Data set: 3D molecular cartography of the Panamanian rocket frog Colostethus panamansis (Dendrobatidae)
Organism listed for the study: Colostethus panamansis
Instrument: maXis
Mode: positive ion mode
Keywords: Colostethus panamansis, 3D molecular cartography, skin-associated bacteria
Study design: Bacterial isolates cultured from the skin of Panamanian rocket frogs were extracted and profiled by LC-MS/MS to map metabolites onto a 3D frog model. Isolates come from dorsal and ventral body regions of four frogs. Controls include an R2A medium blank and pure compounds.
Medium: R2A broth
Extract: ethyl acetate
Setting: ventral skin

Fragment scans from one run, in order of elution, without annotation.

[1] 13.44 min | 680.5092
m/z (Th),I
678.409,3
677.475,5
677.411,4
665.448,4
664.449,17
663.450,33
609.388,4
608.399,22
607.392,73
591.279,4
553.340,7
552.332,40
551.329,100
497.264,4
496.267,38
495.266,99
495.173,3
440.207,3
439.203,20
434.960,3
384.143,3
383.135,4
354.138,3
321.985,3
307.112,5
210.016,4
203.053,3
123.078,3

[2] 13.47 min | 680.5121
m/z (Th),I
665.455,6
664.452,23
663.456,36
609.404,5
608.392,35
607.395,75
607.300,3
561.087,2
553.330,6
553.276,3
552.333,27
551.327,100
513.013,3
496.263,26
495.265,100
449.159,2
440.204,6
439.204,21
419.461,2
403.269,2
369.169,3
365.179,2
350.103,2
327.078,3
307.113,3
301.019,2
251.056,3
154.969,2

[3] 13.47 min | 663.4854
m/z (Th),I
646.992,4
622.030,7
608.446,6
608.398,23
607.391,29
552.329,29
551.325,63
505.227,5
497.257,8
496.271,25
495.266,100
452.235,5
441.202,5
440.196,12
439.203,46
383.113,9
359.097,6
343.244,6
340.166,4
307.073,5
281.082,5
225.028,5
210.015,5
178.056,4
177.094,5
131.036,5
131.008,6
123.043,5

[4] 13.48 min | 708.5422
m/z (Th),I
706.359,8
705.519,10
705.444,8
665.455,11
664.452,39
663.448,54
663.381,8
651.339,11
649.491,9
608.388,52
607.392,96
552.328,33
551.332,73
498.049,11
496.269,13
495.261,100
440.192,8
439.204,12
404.287,8
399.043,8
375.081,8
265.103,13
258.971,9
257.234,8
230.172,8
211.203,7
205.149,10
110.036,12

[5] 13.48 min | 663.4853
m/z (Th),I
661.453,6
660.526,6
650.402,4
633.961,4
633.450,5
609.409,4
608.372,7
607.391,26
553.333,7
552.329,33
551.327,58
497.271,5
496.265,25
495.265,100
485.383,6
471.071,5
440.205,8
439.199,44
383.139,6
358.222,6
358.032,6
327.079,5
304.131,5
295.158,5
251.048,4
233.042,5
198.858,5
184.986,6

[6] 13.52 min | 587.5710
m/z (Th),I
585.432,100
532.194,49
529.562,52
522.121,52
475.237,74
401.193,57
370.168,54
336.139,61
323.032,51
322.995,50
297.038,47
290.142,51
281.943,65
275.083,53
272.096,65
242.287,68
237.060,52
223.093,48
218.982,57
207.140,46
195.095,77
176.058,58
173.080,62
156.945,53
153.091,58
130.058,45
113.048,58
111.102,48

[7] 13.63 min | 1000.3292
m/z (Th),I
503.109,12
447.115,11
446.120,11
445.111,14
431.079,10
430.090,9
429.092,30
416.040,10
415.047,15
373.086,17
372.099,12
371.103,42
360.029,17
359.032,33
358.053,8
357.071,32
356.076,37
355.066,100
342.161,9
300.061,19
299.062,38
298.076,16
285.005,7
281.049,10
225.052,10
224.067,9
223.071,16
221.083,9

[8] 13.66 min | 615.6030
m/z (Th),I
613.549,35
559.512,100
526.151,22
455.259,25
441.222,23
431.204,30
428.144,22
420.992,23
363.169,25
359.010,25
355.157,24
354.902,24
325.144,22
316.136,30
301.021,27
299.035,23
277.061,25
274.962,27
259.142,34
258.983,26
253.997,33
251.012,23
196.067,30
177.096,27
161.128,25
157.127,39
132.987,26
129.063,25

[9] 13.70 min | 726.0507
m/z (Th),I
685.443,41
563.360,26
500.371,21
484.034,22
447.307,18
429.277,22
420.447,19
419.078,19
387.238,20
292.219,26
291.216,20
285.144,19
271.119,18
236.994,46
234.174,29
233.167,27
215.154,24
209.093,18
199.023,18
186.120,100
175.131,81
170.032,19
157.097,30
151.074,19
131.007,18
117.087,72
116.084,20
115.075,34

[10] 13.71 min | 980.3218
m/z (Th),I
505.106,18
504.111,12
503.107,58
432.085,11
431.085,12
430.093,22
429.085,85
418.992,14
417.029,19
415.033,16
361.029,15
360.031,22
359.028,68
357.071,22
356.075,43
355.069,100
341.019,16
300.061,24
299.063,80
295.101,16
281.054,22
266.996,12
240.098,20
239.093,99
225.042,37
221.088,30
167.057,52
149.040,11

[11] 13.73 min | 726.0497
m/z (Th),I
723.262,16
686.455,20
685.435,61
684.121,21
506.327,17
465.338,28
449.296,22
447.306,20
374.760,17
321.026,22
302.206,39
291.214,35
280.965,23
261.235,18
255.157,28
245.225,16
244.164,26
233.177,38
233.125,18
188.954,18
181.085,20
176.137,17
175.133,64
173.081,22
150.032,18
119.096,26
118.097,26
117.090,100

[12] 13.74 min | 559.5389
m/z (Th),I
557.493,61
557.432,60
543.422,64
497.326,57
472.170,58
431.279,55
402.973,56
401.035,56
345.109,64
338.055,56
316.044,55
313.036,55
302.075,75
294.972,57
280.961,95
261.072,55
234.014,55
233.092,55
217.111,61
209.117,53
205.042,60
203.025,71
173.087,72
163.126,79
134.994,55
134.034,100
123.118,72
111.041,57
